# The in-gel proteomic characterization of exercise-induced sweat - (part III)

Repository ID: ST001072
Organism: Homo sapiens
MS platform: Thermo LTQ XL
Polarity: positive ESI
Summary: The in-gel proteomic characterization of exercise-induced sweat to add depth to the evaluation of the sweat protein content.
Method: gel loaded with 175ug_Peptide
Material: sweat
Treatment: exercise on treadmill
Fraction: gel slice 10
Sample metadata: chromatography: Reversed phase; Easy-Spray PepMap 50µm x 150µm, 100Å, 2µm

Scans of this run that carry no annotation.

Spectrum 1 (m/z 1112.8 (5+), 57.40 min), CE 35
mz[1049.6] = 40.9, mz[1052.9] = 100.0,
mz[1068.6] = 39.4, mz[1073.9] = 28.5,
mz[1091.5] = 27.3, mz[1094.3] = 87.6,
mz[1157.7] = 29.7, mz[1196.5] = 50.5,
mz[1202.5] = 38.9, mz[1225.1] = 41.3

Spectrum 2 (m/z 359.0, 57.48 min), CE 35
mz[213.1] = 4.8, mz[300.9] = 5.5,
mz[315.0] = 10.1, mz[318.1] = 5.0,
mz[323.1] = 5.5, mz[326.9] = 6.7,
mz[338.9] = 5.1, mz[340.2] = 20.7,
mz[341.0] = 100.0, mz[342.0] = 6.2

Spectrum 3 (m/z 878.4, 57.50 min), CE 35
mz[763.9] = 45.1, mz[765.5] = 41.8,
mz[818.2] = 18.3, mz[833.7] = 18.2,
mz[841.7] = 19.2, mz[842.4] = 23.8,
mz[850.6] = 36.7, mz[859.7] = 79.6,
mz[860.4] = 100.0, mz[861.4] = 76.6

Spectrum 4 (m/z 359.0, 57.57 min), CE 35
mz[270.0] = 7.4, mz[299.0] = 5.3,
mz[315.0] = 5.2, mz[318.2] = 5.3,
mz[323.1] = 6.8, mz[330.1] = 6.5,
mz[331.1] = 11.7, mz[339.1] = 5.1,
mz[340.3] = 19.0, mz[341.0] = 100.0

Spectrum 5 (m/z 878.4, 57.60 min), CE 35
mz[763.5] = 19.7, mz[764.2] = 17.2,
mz[765.5] = 60.2, mz[833.7] = 20.8,
mz[840.3] = 16.4, mz[842.2] = 61.9,
mz[850.4] = 53.5, mz[859.5] = 37.9,
mz[860.4] = 100.0, mz[861.5] = 62.7

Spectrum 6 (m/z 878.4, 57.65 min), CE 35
mz[741.8] = 17.3, mz[765.3] = 54.8,
mz[818.8] = 17.3, mz[833.5] = 17.3,
mz[840.0] = 18.1, mz[842.1] = 16.7,
mz[850.6] = 57.6, mz[859.6] = 93.7,
mz[860.5] = 100.0, mz[861.6] = 97.2

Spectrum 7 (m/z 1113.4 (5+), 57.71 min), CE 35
mz[836.8] = 34.0, mz[959.3] = 54.5,
mz[1053.0] = 45.4, mz[1094.3] = 33.0,
mz[1095.2] = 67.5, mz[1196.4] = 32.0,
mz[1224.5] = 100.0, mz[1225.5] = 72.2,
mz[1282.2] = 41.4, mz[1332.9] = 33.3

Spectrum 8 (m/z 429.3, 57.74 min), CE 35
mz[341.1] = 100.0, mz[358.4] = 6.9,
mz[385.3] = 15.4, mz[388.0] = 5.9,
mz[393.0] = 11.0, mz[401.1] = 6.5,
mz[409.0] = 7.4, mz[410.4] = 28.3,
mz[411.2] = 56.6, mz[412.1] = 7.7

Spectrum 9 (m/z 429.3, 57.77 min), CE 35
mz[341.1] = 100.0, mz[358.1] = 5.7,
mz[369.2] = 4.7, mz[385.0] = 14.9,
mz[392.4] = 5.9, mz[393.1] = 13.0,
mz[401.2] = 8.0, mz[410.4] = 26.9,
mz[411.1] = 62.9, mz[412.1] = 12.5

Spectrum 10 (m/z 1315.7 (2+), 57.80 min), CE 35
mz[718.2] = 23.8, mz[720.6] = 24.7,
mz[1255.1] = 22.4, mz[1259.7] = 26.4,
mz[1270.7] = 26.4, mz[1297.0] = 100.0,
mz[1301.1] = 22.6, mz[1372.5] = 40.7,
mz[1484.7] = 29.3, mz[1814.0] = 47.9

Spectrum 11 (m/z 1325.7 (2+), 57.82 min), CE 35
mz[720.4] = 51.3, mz[1106.7] = 38.9,
mz[1127.7] = 66.9, mz[1146.5] = 34.8,
mz[1259.6] = 62.8, mz[1306.7] = 36.3,
mz[1389.5] = 100.0, mz[1832.0] = 50.2,
mz[1832.9] = 38.8, mz[1930.8] = 60.2

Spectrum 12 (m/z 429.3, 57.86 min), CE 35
mz[340.5] = 7.4, mz[341.2] = 100.0,
mz[358.4] = 7.5, mz[382.7] = 8.9,
mz[383.9] = 9.3, mz[385.1] = 16.0,
mz[393.0] = 17.6, mz[410.3] = 25.6,
mz[411.2] = 78.5, mz[412.1] = 15.4

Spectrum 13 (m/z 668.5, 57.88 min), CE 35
mz[229.2] = 8.1, mz[350.3] = 7.4,
mz[351.3] = 6.2, mz[368.3] = 46.6,
mz[396.3] = 17.3, mz[414.3] = 9.4,
mz[467.3] = 37.1, mz[485.3] = 57.9,
mz[493.3] = 14.6, mz[650.4] = 100.0

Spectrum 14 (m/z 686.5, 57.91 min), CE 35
mz[667.8] = 7.4, mz[668.5] = 100.0

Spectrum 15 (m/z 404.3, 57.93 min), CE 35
mz[186.2] = 17.7, mz[229.1] = 100.0,
mz[247.1] = 97.4, mz[367.6] = 8.3,
mz[368.3] = 36.4, mz[385.4] = 20.9,
mz[386.2] = 40.8, mz[387.2] = 9.8,
mz[388.1] = 5.5, mz[389.1] = 5.6

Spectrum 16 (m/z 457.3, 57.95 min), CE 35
mz[383.2] = 4.1, mz[400.9] = 4.8,
mz[411.2] = 100.0, mz[413.2] = 4.8,
mz[421.1] = 4.6, mz[429.4] = 5.2,
mz[437.0] = 8.9, mz[438.3] = 8.1,
mz[439.1] = 37.2, mz[440.2] = 6.1

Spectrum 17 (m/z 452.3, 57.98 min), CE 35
mz[353.2] = 20.7, mz[357.1] = 13.0,
mz[381.3] = 18.4, mz[388.8] = 13.8,
mz[389.4] = 36.6, mz[408.1] = 12.5,
mz[424.1] = 25.9, mz[433.4] = 38.0,
mz[434.2] = 100.0, mz[435.2] = 45.1

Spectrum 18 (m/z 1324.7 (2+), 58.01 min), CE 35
mz[504.4] = 48.8, mz[720.4] = 76.7,
mz[980.6] = 81.0, mz[1127.6] = 47.4,
mz[1259.5] = 44.3, mz[1389.6] = 91.6,
mz[1502.8] = 47.0, mz[1668.6] = 61.1,
mz[1831.8] = 100.0, mz[1928.8] = 93.2

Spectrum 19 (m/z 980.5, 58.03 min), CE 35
mz[409.3] = 13.4, mz[504.5] = 100.0,
mz[556.4] = 21.7, mz[618.4] = 12.1,
mz[702.6] = 11.6, mz[703.4] = 16.8,
mz[720.5] = 32.7, mz[944.2] = 15.6,
mz[961.6] = 16.4, mz[962.5] = 52.1

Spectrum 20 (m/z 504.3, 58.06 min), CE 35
mz[211.1] = 14.3, mz[276.3] = 6.6,
mz[294.2] = 26.5, mz[358.3] = 17.4,
mz[429.3] = 8.7, mz[467.3] = 6.9,
mz[468.3] = 6.9, mz[485.3] = 100.0,
mz[486.3] = 62.0, mz[487.3] = 15.1

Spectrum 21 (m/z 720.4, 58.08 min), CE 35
mz[294.2] = 23.8, mz[358.2] = 14.6,
mz[399.2] = 8.4, mz[504.3] = 100.0,
mz[546.4] = 8.1, mz[574.2] = 16.9,
mz[673.8] = 8.7, mz[701.5] = 30.9,
mz[702.3] = 67.3, mz[703.3] = 11.1

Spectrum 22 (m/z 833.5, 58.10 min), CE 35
mz[504.4] = 45.7, mz[633.5] = 14.7,
mz[646.4] = 12.3, mz[647.4] = 15.1,
mz[662.7] = 29.2, mz[663.5] = 31.5,
mz[797.4] = 16.1, mz[814.0] = 16.2,
mz[814.6] = 63.1, mz[815.6] = 100.0

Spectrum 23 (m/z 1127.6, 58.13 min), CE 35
mz[504.4] = 91.0, mz[556.4] = 12.6,
mz[703.4] = 13.4, mz[850.5] = 12.8,
mz[963.7] = 15.0, mz[993.8] = 14.0,
mz[1047.0] = 12.9, mz[1091.1] = 15.0,
mz[1108.5] = 26.2, mz[1109.4] = 100.0

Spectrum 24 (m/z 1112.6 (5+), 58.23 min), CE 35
mz[836.8] = 53.2, mz[959.1] = 68.2,
mz[1053.1] = 40.6, mz[1094.3] = 66.6,
mz[1171.4] = 42.7, mz[1196.4] = 88.4,
mz[1201.5] = 43.8, mz[1225.1] = 74.5,
mz[1253.3] = 100.0, mz[1343.5] = 42.5

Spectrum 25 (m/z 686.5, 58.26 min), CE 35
mz[341.2] = 7.7, mz[514.3] = 7.9,
mz[540.0] = 6.8, mz[624.9] = 5.9,
mz[649.8] = 11.3, mz[658.1] = 4.7,
mz[667.4] = 7.1, mz[668.4] = 100.0,
mz[669.4] = 10.6, mz[676.7] = 4.7

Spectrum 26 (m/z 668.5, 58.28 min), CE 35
mz[368.3] = 15.7, mz[467.4] = 11.0,
mz[485.4] = 15.2, mz[622.3] = 11.5,
mz[624.3] = 7.4, mz[625.2] = 7.3,
mz[632.5] = 13.0, mz[649.5] = 26.1,
mz[650.3] = 100.0, mz[651.3] = 27.7

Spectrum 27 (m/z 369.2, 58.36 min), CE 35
mz[281.1] = 20.4, mz[309.1] = 5.7,
mz[315.2] = 10.9, mz[323.3] = 9.5,
mz[327.2] = 6.5, mz[333.2] = 36.3,
mz[337.1] = 7.5, mz[341.2] = 11.1,
mz[350.7] = 27.7, mz[351.3] = 100.0

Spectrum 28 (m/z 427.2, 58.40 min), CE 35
mz[355.3] = 24.7, mz[373.2] = 100.0,
mz[390.6] = 17.9

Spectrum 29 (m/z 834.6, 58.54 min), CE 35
mz[632.5] = 37.4, mz[647.4] = 25.2,
mz[662.3] = 39.3, mz[663.4] = 63.2,
mz[664.4] = 100.0, mz[706.7] = 28.0,
mz[790.5] = 46.6, mz[815.7] = 70.8,
mz[816.4] = 75.5, mz[817.4] = 36.9

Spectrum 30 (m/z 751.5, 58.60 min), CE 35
mz[376.3] = 100.0

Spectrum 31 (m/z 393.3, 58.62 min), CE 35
mz[376.3] = 100.0

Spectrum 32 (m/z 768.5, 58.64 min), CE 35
mz[376.3] = 17.6, mz[381.1] = 14.3,
mz[419.1] = 13.0, mz[628.4] = 15.7,
mz[713.2] = 15.0, mz[732.5] = 23.7,
mz[748.2] = 16.1, mz[749.4] = 40.0,
mz[750.2] = 100.0, mz[751.2] = 66.6

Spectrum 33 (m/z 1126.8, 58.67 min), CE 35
mz[498.5] = 19.9, mz[681.2] = 22.4,
mz[765.4] = 30.2, mz[906.3] = 22.3,
mz[1004.4] = 25.9, mz[1062.5] = 44.4,
mz[1082.4] = 19.5, mz[1107.3] = 24.3,
mz[1108.3] = 100.0, mz[1109.5] = 76.4

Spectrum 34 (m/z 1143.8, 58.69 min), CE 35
mz[885.3] = 45.6, mz[933.7] = 51.7,
mz[952.9] = 62.7, mz[1090.3] = 34.1,
mz[1099.1] = 35.3, mz[1107.2] = 62.8,
mz[1120.2] = 76.3, mz[1123.4] = 42.8,
mz[1125.3] = 78.0, mz[1126.2] = 100.0

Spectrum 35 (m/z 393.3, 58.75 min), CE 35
mz[376.3] = 100.0

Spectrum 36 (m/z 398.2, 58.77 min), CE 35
mz[315.4] = 13.6, mz[337.3] = 16.4,
mz[341.3] = 17.1, mz[369.2] = 21.2,
mz[370.5] = 18.1, mz[379.3] = 100.0,
mz[380.2] = 91.2, mz[381.2] = 18.3,
mz[382.2] = 31.9, mz[383.3] = 55.2

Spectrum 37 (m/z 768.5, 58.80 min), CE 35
mz[544.2] = 26.1, mz[593.5] = 26.2,
mz[679.1] = 23.7, mz[712.0] = 41.5,
mz[718.5] = 26.1, mz[732.3] = 37.6,
mz[740.3] = 41.0, mz[748.3] = 25.2,
mz[749.9] = 100.0, mz[750.9] = 51.1

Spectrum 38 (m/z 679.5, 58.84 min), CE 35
mz[389.5] = 18.2, mz[429.5] = 15.3,
mz[503.5] = 15.0, mz[505.5] = 42.1,
mz[545.7] = 23.2, mz[563.5] = 19.5,
mz[621.6] = 53.6, mz[661.2] = 100.0,
mz[662.8] = 20.6, mz[679.8] = 19.7

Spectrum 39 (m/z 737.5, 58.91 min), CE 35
mz[389.4] = 39.4, mz[447.0] = 34.7,
mz[505.3] = 28.6, mz[545.5] = 24.4,
mz[563.5] = 42.3, mz[603.5] = 25.0,
mz[621.5] = 50.8, mz[679.5] = 100.0,
mz[680.6] = 32.7, mz[737.7] = 26.9

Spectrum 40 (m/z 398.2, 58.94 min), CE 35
mz[245.4] = 33.9, mz[313.1] = 25.8,
mz[315.1] = 23.2, mz[352.2] = 25.3,
mz[369.3] = 23.9, mz[379.2] = 75.7,
mz[380.2] = 100.0, mz[381.0] = 27.6,
mz[382.3] = 63.0, mz[383.3] = 87.5

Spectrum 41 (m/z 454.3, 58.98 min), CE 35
mz[245.9] = 4.4, mz[318.7] = 4.0,
mz[355.3] = 29.6, mz[373.3] = 23.0,
mz[380.2] = 4.5, mz[398.3] = 4.3,
mz[401.3] = 100.0, mz[436.2] = 14.7,
mz[437.1] = 5.0

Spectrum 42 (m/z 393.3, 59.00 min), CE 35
mz[374.4] = 7.1, mz[375.6] = 20.2,
mz[376.4] = 100.0

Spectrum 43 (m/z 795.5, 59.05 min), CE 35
mz[389.3] = 25.3, mz[447.4] = 28.4,
mz[505.4] = 34.0, mz[563.5] = 36.3,
mz[621.4] = 49.8, mz[661.7] = 21.7,
mz[679.5] = 59.0, mz[737.5] = 100.0,
mz[738.7] = 35.3, mz[795.7] = 50.7

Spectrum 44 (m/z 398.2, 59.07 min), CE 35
mz[313.3] = 29.1, mz[315.1] = 43.2,
mz[325.1] = 33.1, mz[340.1] = 32.8,
mz[370.2] = 29.0, mz[379.3] = 100.0,
mz[380.2] = 54.7, mz[381.7] = 32.5,
mz[382.6] = 59.4, mz[383.7] = 27.1

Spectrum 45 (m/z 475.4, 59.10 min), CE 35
mz[376.4] = 100.0, mz[457.1] = 6.4

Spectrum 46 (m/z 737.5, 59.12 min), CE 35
mz[389.6] = 17.1, mz[445.3] = 18.5,
mz[447.4] = 36.1, mz[505.6] = 45.9,
mz[506.4] = 17.3, mz[578.9] = 18.0,
mz[621.6] = 19.2, mz[679.6] = 100.0,
mz[680.6] = 25.8, mz[719.3] = 45.0

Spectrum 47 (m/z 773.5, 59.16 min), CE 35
mz[398.4] = 100.0, mz[431.5] = 6.2,
mz[443.4] = 5.7, mz[464.6] = 4.6,
mz[539.5] = 5.7, mz[644.9] = 4.3,
mz[714.5] = 5.1, mz[755.4] = 53.5,
mz[756.2] = 4.6

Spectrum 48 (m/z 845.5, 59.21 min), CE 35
mz[419.2] = 42.7, mz[463.3] = 25.6,
mz[507.4] = 52.8, mz[523.3] = 31.8,
mz[595.4] = 100.0, mz[596.4] = 26.3,
mz[611.4] = 50.3, mz[639.4] = 23.9,
mz[733.6] = 29.7, mz[773.5] = 57.3

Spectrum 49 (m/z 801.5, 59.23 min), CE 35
mz[331.2] = 22.7, mz[375.3] = 34.5,
mz[463.4] = 51.7, mz[479.4] = 22.0,
mz[523.4] = 25.9, mz[551.4] = 100.0,
mz[567.3] = 44.5, mz[595.4] = 20.5,
mz[689.5] = 33.3, mz[729.5] = 43.9

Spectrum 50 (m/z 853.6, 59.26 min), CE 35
mz[563.6] = 35.4, mz[621.6] = 40.6,
mz[661.5] = 19.1, mz[679.6] = 43.0,
mz[719.6] = 24.8, mz[737.7] = 36.7,
mz[777.8] = 31.3, mz[795.6] = 100.0,
mz[796.4] = 30.6, mz[853.8] = 83.3

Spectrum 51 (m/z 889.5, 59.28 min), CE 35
mz[375.0] = 26.8, mz[463.4] = 24.0,
mz[523.3] = 37.6, mz[551.4] = 31.4,
mz[595.5] = 27.7, mz[639.3] = 100.0,
mz[683.6] = 35.9, mz[692.5] = 31.2,
mz[787.7] = 34.6, mz[817.6] = 76.6

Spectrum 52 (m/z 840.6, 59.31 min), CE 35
mz[279.0] = 24.6, mz[431.4] = 17.6,
mz[450.6] = 60.4, mz[502.3] = 47.9,
mz[512.6] = 45.5, mz[647.5] = 28.4,
mz[657.3] = 71.7, mz[721.9] = 30.5,
mz[779.4] = 89.0, mz[823.2] = 100.0

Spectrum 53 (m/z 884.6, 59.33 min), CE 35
mz[361.2] = 56.9, mz[560.8] = 23.9,
mz[575.5] = 31.0, mz[627.3] = 53.5,
mz[682.5] = 31.0, mz[813.7] = 22.6,
mz[826.3] = 32.0, mz[828.3] = 41.0,
mz[839.8] = 57.1, mz[867.6] = 100.0

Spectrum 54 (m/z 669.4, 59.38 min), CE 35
mz[243.1] = 38.8, mz[271.3] = 35.9,
mz[287.2] = 42.4, mz[315.3] = 35.4,
mz[331.2] = 61.2, mz[419.2] = 100.0,
mz[435.3] = 43.6, mz[463.4] = 45.2,
mz[557.4] = 85.4, mz[597.3] = 85.2

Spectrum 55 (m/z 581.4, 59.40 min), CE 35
mz[243.0] = 18.1, mz[259.2] = 17.7,
mz[271.2] = 14.3, mz[315.3] = 13.3,
mz[331.2] = 36.1, mz[347.2] = 20.3,
mz[469.3] = 100.0, mz[470.3] = 17.4,
mz[509.2] = 32.3, mz[510.5] = 14.9

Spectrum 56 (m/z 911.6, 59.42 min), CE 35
mz[505.4] = 19.8, mz[563.5] = 33.7,
mz[621.6] = 19.3, mz[679.5] = 24.9,
mz[737.6] = 28.6, mz[777.7] = 19.8,
mz[795.5] = 39.6, mz[853.6] = 67.1,
mz[854.8] = 34.0, mz[911.6] = 100.0

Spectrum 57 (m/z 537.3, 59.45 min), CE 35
mz[199.0] = 23.7, mz[215.1] = 14.4,
mz[271.2] = 17.2, mz[287.1] = 45.0,
mz[303.2] = 12.1, mz[331.2] = 11.2,
mz[425.2] = 100.0, mz[426.4] = 18.6,
mz[465.3] = 27.3, mz[466.3] = 10.2

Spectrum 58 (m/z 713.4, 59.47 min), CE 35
mz[287.2] = 29.6, mz[331.3] = 22.3,
mz[375.2] = 46.8, mz[435.3] = 40.7,
mz[463.2] = 100.0, mz[479.3] = 41.9,
mz[507.5] = 30.3, mz[601.4] = 72.2,
mz[641.5] = 53.3, mz[642.4] = 28.6

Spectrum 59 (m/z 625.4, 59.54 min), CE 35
mz[243.1] = 19.5, mz[271.1] = 33.0,
mz[287.2] = 40.8, mz[331.2] = 20.2,
mz[347.3] = 24.9, mz[375.3] = 100.0,
mz[376.4] = 33.3, mz[391.3] = 36.7,
mz[513.3] = 81.4, mz[553.4] = 40.2

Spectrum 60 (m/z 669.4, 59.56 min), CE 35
mz[243.1] = 43.9, mz[271.1] = 62.0,
mz[287.1] = 42.8, mz[331.1] = 84.3,
mz[391.2] = 34.6, mz[419.4] = 100.0,
mz[435.4] = 59.5, mz[463.3] = 30.7,
mz[557.4] = 58.7, mz[597.4] = 36.0

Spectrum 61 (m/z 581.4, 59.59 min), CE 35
mz[243.1] = 23.3, mz[287.3] = 20.1,
mz[303.4] = 19.8, mz[315.3] = 21.6,
mz[331.2] = 52.5, mz[347.3] = 26.9,
mz[375.2] = 25.3, mz[469.3] = 100.0,
mz[470.3] = 18.6, mz[509.2] = 35.6

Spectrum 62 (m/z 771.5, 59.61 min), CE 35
mz[287.2] = 12.2, mz[331.3] = 14.8,
mz[419.4] = 8.9, mz[435.3] = 15.7,
mz[479.5] = 13.2, mz[507.1] = 22.7,
mz[645.6] = 10.7, mz[646.4] = 8.5,
mz[685.4] = 100.0, mz[686.5] = 30.7

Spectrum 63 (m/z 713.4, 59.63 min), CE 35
mz[315.3] = 24.5, mz[375.3] = 41.4,
mz[391.5] = 24.7, mz[419.3] = 27.1,
mz[435.5] = 24.4, mz[463.3] = 100.0,
mz[479.3] = 34.1, mz[507.4] = 24.4,
mz[601.4] = 55.0, mz[641.5] = 46.0

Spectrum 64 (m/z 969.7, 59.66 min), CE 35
mz[503.4] = 18.4, mz[622.8] = 16.0,
mz[679.7] = 36.3, mz[737.7] = 58.3,
mz[795.7] = 22.9, mz[835.6] = 23.0,
mz[836.6] = 21.8, mz[911.7] = 64.0,
mz[912.9] = 39.9, mz[969.8] = 100.0

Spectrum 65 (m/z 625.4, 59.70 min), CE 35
mz[271.2] = 24.8, mz[287.2] = 34.6,
mz[331.1] = 33.1, mz[347.2] = 19.0,
mz[375.1] = 89.7, mz[391.2] = 34.0,
mz[419.2] = 29.0, mz[513.3] = 100.0,
mz[514.5] = 14.3, mz[553.4] = 37.1

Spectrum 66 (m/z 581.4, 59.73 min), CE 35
mz[199.1] = 17.7, mz[243.2] = 23.1,
mz[287.2] = 18.5, mz[331.2] = 58.3,
mz[347.2] = 14.8, mz[375.3] = 32.4,
mz[469.3] = 100.0, mz[470.3] = 17.3,
mz[509.3] = 31.2, mz[563.1] = 22.3

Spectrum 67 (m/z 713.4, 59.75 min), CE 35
mz[287.2] = 42.7, mz[419.3] = 31.8,
mz[435.4] = 24.6, mz[463.4] = 100.0,
mz[479.4] = 38.9, mz[507.4] = 31.8,
mz[601.5] = 62.3, mz[641.4] = 66.9,
mz[694.9] = 36.7, mz[695.7] = 25.9

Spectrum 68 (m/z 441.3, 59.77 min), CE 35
mz[159.3] = 12.8, mz[161.2] = 9.4,
mz[315.1] = 100.0, mz[316.7] = 8.7,
mz[317.4] = 19.0, mz[330.1] = 8.5,
mz[368.5] = 9.0, mz[422.2] = 18.1,
mz[423.3] = 36.4, mz[424.2] = 14.4

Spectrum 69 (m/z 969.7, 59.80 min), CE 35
mz[311.3] = 37.8, mz[505.6] = 30.2,
mz[737.6] = 50.8, mz[738.5] = 32.6,
mz[778.0] = 55.3, mz[795.8] = 57.7,
mz[796.8] = 42.7, mz[911.7] = 35.2,
mz[951.1] = 45.6, mz[969.9] = 100.0

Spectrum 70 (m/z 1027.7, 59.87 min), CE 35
mz[735.6] = 19.5, mz[737.6] = 18.9,
mz[795.8] = 20.1, mz[835.8] = 33.8,
mz[894.8] = 20.7, mz[911.8] = 17.8,
mz[952.7] = 20.2, mz[969.7] = 30.3,
mz[970.8] = 19.2, mz[1027.8] = 100.0

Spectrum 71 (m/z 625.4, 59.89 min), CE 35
mz[199.1] = 20.9, mz[271.1] = 25.2,
mz[287.1] = 45.0, mz[303.2] = 25.2,
mz[375.2] = 83.1, mz[391.2] = 31.8,
mz[419.6] = 28.4, mz[513.3] = 100.0,
mz[553.5] = 80.0, mz[606.7] = 25.1

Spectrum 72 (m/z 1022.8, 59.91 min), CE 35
mz[483.2] = 100.0, mz[683.6] = 55.9,
mz[745.5] = 14.6, mz[986.6] = 92.7,
mz[1001.8] = 89.1, mz[1004.6] = 34.3

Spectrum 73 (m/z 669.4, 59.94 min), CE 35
mz[271.3] = 39.1, mz[331.2] = 29.1,
mz[375.3] = 24.0, mz[391.2] = 18.4,
mz[419.3] = 100.0, mz[435.2] = 34.0,
mz[463.3] = 24.5, mz[557.2] = 40.6,
mz[558.4] = 23.9, mz[597.4] = 65.9

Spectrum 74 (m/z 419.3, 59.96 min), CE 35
mz[148.9] = 100.0, mz[177.7] = 10.3,
mz[273.9] = 24.6, mz[274.7] = 26.4,
mz[292.9] = 27.0, mz[348.5] = 11.0,
mz[375.4] = 17.0, mz[384.3] = 13.2,
mz[401.5] = 20.2, mz[403.0] = 12.5

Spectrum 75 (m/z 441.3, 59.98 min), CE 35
mz[285.4] = 8.7, mz[297.2] = 6.8,
mz[310.7] = 6.8, mz[315.2] = 100.0,
mz[378.5] = 5.6, mz[397.0] = 9.9,
mz[413.5] = 8.5, mz[423.1] = 31.3,
mz[423.8] = 23.1, mz[427.5] = 12.3

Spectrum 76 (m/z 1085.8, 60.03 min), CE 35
mz[679.5] = 22.5, mz[737.6] = 19.5,
mz[795.9] = 11.4, mz[853.7] = 13.9,
mz[911.9] = 14.2, mz[969.8] = 12.9,
mz[1009.6] = 9.8, mz[1027.7] = 21.5,
mz[1028.8] = 19.1, mz[1085.8] = 100.0

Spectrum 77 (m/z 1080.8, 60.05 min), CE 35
mz[460.6] = 40.4, mz[626.4] = 42.8,
mz[817.0] = 58.3, mz[832.5] = 43.5,
mz[950.1] = 100.0, mz[962.1] = 42.2,
mz[993.9] = 66.7, mz[1024.2] = 43.3,
mz[1043.7] = 58.5, mz[1062.1] = 77.5

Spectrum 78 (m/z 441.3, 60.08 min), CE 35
mz[158.7] = 9.0, mz[221.3] = 36.7,
mz[315.1] = 100.0, mz[369.1] = 11.0,
mz[371.3] = 15.3, mz[395.5] = 8.9,
mz[405.2] = 9.1, mz[413.3] = 24.1,
mz[422.3] = 9.6, mz[423.3] = 25.5

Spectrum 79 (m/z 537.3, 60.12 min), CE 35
mz[188.7] = 71.7, mz[411.4] = 51.8,
mz[425.2] = 76.1, mz[426.5] = 75.3,
mz[477.4] = 100.0, mz[501.4] = 46.0,
mz[517.2] = 46.5, mz[519.1] = 77.5,
mz[520.4] = 67.3, mz[522.0] = 47.3

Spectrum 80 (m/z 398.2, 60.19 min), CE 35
mz[227.2] = 18.0, mz[311.5] = 17.0,
mz[327.0] = 13.6, mz[351.1] = 12.8,
mz[352.7] = 22.9, mz[369.4] = 24.5,
mz[379.2] = 100.0, mz[380.4] = 32.2,
mz[382.5] = 31.3, mz[383.3] = 32.2

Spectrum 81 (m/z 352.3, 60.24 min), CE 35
mz[127.1] = 4.1, mz[308.4] = 4.9,
mz[311.2] = 100.0, mz[317.4] = 4.0,
mz[329.0] = 47.4, mz[334.1] = 10.8,
mz[335.2] = 22.4

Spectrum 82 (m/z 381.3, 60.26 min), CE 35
mz[148.9] = 21.8, mz[179.0] = 23.8,
mz[237.1] = 37.9, mz[309.2] = 19.8,
mz[334.7] = 42.7, mz[335.3] = 23.1,
mz[340.2] = 32.2, mz[362.5] = 44.5,
mz[363.2] = 100.0, mz[364.3] = 53.2

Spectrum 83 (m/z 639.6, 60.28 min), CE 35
mz[355.1] = 29.2, mz[387.0] = 32.6,
mz[519.4] = 20.4, mz[528.3] = 16.5,
mz[551.2] = 26.9, mz[589.1] = 19.7,
mz[593.1] = 22.4, mz[619.2] = 49.5,
mz[621.2] = 100.0, mz[622.6] = 19.8

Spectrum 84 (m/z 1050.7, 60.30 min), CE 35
mz[684.4] = 60.1, mz[785.6] = 55.5,
mz[924.5] = 40.9, mz[943.8] = 43.3,
mz[948.1] = 47.4, mz[958.6] = 42.4,
mz[988.1] = 100.0, mz[1004.6] = 79.1,
mz[1014.5] = 64.8, mz[1032.4] = 86.3

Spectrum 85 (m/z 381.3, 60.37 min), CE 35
mz[215.1] = 9.7, mz[255.0] = 12.3,
mz[268.9] = 11.7, mz[315.5] = 10.0,
mz[317.2] = 13.5, mz[335.2] = 13.7,
mz[352.1] = 13.8, mz[353.2] = 31.1,
mz[362.7] = 24.1, mz[363.3] = 100.0

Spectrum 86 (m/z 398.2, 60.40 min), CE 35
mz[232.2] = 13.7, mz[298.3] = 17.5,
mz[327.4] = 16.5, mz[354.4] = 23.3,
mz[369.0] = 13.6, mz[370.4] = 22.6,
mz[379.2] = 100.0, mz[380.3] = 78.2,
mz[382.6] = 50.7, mz[383.3] = 32.0

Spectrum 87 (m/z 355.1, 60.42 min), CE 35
mz[267.0] = 100.0, mz[285.0] = 9.8,
mz[336.6] = 6.3, mz[337.3] = 13.1

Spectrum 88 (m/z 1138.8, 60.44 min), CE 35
mz[435.2] = 49.9, mz[462.3] = 39.9,
mz[513.6] = 40.3, mz[632.3] = 64.6,
mz[655.4] = 81.2, mz[673.6] = 51.5,
mz[1066.6] = 55.4, mz[1102.9] = 44.1,
mz[1120.3] = 100.0, mz[1121.0] = 73.3

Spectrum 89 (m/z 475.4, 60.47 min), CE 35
mz[376.3] = 100.0, mz[403.3] = 8.9,
mz[440.2] = 8.6, mz[447.2] = 14.4,
mz[448.5] = 8.7, mz[455.2] = 10.4,
mz[456.4] = 12.1, mz[457.3] = 69.9,
mz[458.3] = 12.4, mz[459.2] = 24.2

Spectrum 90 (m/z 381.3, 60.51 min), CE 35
mz[199.7] = 7.1, mz[299.0] = 9.5,
mz[309.0] = 8.6, mz[319.4] = 10.0,
mz[339.1] = 6.9, mz[345.3] = 11.9,
mz[353.1] = 23.8, mz[361.2] = 12.8,
mz[362.6] = 20.9, mz[363.4] = 100.0

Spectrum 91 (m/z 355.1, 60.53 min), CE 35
mz[267.0] = 100.0, mz[284.7] = 8.8,
mz[314.0] = 4.5, mz[336.3] = 7.1,
mz[337.3] = 17.9

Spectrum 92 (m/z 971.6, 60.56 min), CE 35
mz[458.4] = 34.5, mz[679.2] = 28.5,
mz[708.5] = 87.5, mz[726.2] = 28.9,
mz[903.7] = 37.7, mz[934.9] = 27.7,
mz[950.9] = 33.6, mz[953.1] = 100.0,
mz[953.8] = 28.7, mz[954.5] = 42.4

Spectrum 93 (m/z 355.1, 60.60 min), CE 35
mz[199.1] = 4.0, mz[266.9] = 100.0,
mz[284.9] = 11.2, mz[335.1] = 5.0,
mz[336.4] = 6.6, mz[337.2] = 13.2,
mz[339.1] = 6.0

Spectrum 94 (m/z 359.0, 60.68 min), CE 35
mz[227.3] = 4.9, mz[270.0] = 5.4,
mz[315.1] = 8.7, mz[317.6] = 11.1,
mz[327.1] = 5.1, mz[330.3] = 6.2,
mz[331.1] = 21.5, mz[339.2] = 11.3,
mz[341.0] = 100.0, mz[342.0] = 11.2

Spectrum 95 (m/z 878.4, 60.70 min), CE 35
mz[441.2] = 33.4, mz[463.4] = 35.1,
mz[707.5] = 55.6, mz[708.5] = 56.5,
mz[819.2] = 37.8, mz[838.1] = 35.1,
mz[850.8] = 41.1, mz[859.8] = 100.0,
mz[860.6] = 92.3, mz[861.5] = 65.2

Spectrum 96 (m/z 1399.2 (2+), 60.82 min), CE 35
mz[967.2] = 70.9, mz[1377.1] = 100.0,
mz[1381.6] = 95.3, mz[1574.1] = 86.8,
mz[1604.9] = 88.5, mz[1606.3] = 73.6,
mz[1629.8] = 95.2, mz[1674.2] = 73.6,
mz[1883.8] = 88.3, mz[1935.4] = 84.1

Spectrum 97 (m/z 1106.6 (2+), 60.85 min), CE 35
mz[693.5] = 54.1, mz[920.6] = 33.6,
mz[1041.9] = 37.1, mz[1084.9] = 41.6,
mz[1088.0] = 100.0, mz[1088.9] = 98.8,
mz[1089.9] = 50.8, mz[1421.7] = 35.1,
mz[1468.5] = 27.1, mz[1742.1] = 31.8

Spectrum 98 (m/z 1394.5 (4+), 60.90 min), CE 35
mz[1167.8] = 30.8, mz[1319.9] = 26.8,
mz[1364.2] = 34.3, mz[1374.6] = 100.0,
mz[1375.7] = 25.8, mz[1378.8] = 88.1,
mz[1379.4] = 46.9, mz[1529.3] = 28.4,
mz[1616.4] = 29.0, mz[1714.4] = 28.2

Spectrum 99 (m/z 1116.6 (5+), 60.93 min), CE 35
mz[1098.1] = 19.9, mz[1099.1] = 29.4,
mz[1100.1] = 26.5, mz[1103.1] = 100.0,
mz[1159.5] = 29.2, mz[1201.4] = 22.0,
mz[1228.8] = 24.2, mz[1229.6] = 26.2,
mz[1257.0] = 22.3, mz[1270.1] = 28.7

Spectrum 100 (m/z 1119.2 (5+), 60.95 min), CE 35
mz[959.4] = 45.2, mz[1081.2] = 50.7,
mz[1097.6] = 83.4, mz[1104.9] = 60.9,
mz[1204.2] = 100.0, mz[1233.3] = 72.3,
mz[1290.1] = 99.5, mz[1343.9] = 78.8,
mz[1385.5] = 52.1, mz[1453.4] = 69.0
